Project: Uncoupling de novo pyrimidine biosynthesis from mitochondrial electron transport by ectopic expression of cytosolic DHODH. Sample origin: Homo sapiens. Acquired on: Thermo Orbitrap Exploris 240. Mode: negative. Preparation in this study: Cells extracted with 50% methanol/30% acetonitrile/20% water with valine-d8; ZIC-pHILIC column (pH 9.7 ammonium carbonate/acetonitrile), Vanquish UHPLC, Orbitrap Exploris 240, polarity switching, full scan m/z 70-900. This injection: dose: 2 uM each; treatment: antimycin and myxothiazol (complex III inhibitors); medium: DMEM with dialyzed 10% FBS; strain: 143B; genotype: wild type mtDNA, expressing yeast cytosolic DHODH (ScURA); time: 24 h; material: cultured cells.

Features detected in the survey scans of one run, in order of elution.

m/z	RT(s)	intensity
610.800	542	1.2e6
143.071	542	2.7e5
271.228	542	2.1e5
446.820	542	1.9e5
118.051	543	2.6e5
202.072	543	2.0e5
306.077	544	4.7e5
189.052	544	3.8e5
157.087	544	3.0e5
75.009	545	8.0e5
278.975	545	2.7e5
285.271	545	2.4e5
115.076	545	2.2e5
298.858	545	2.1e5
168.991	546	1.6e6
289.033	546	1.0e6
266.968	546	5.5e5
314.905	547	1.5e6
510.859	547	9.2e5
387.009	547	5.6e5
608.836	547	5.1e5
454.976	547	2.5e5
292.918	547	2.2e5
185.155	547	2.0e5
171.066	547	2.0e5
370.910	548	4.1e5
198.918	548	3.9e5
213.150	548	2.3e5
166.994	548	1.8e5
199.969	549	3.3e5
205.160	549	1.9e5
89.043	549	1.6e5
185.082	550	2.0e5
282.020	551	5.2e5
62.783	551	4.7e5
96.971	551	2.7e5
85.029	551	1.8e5
663.025	552	3.5e5
271.228	553	2.5e5
161.046	553	1.5e5
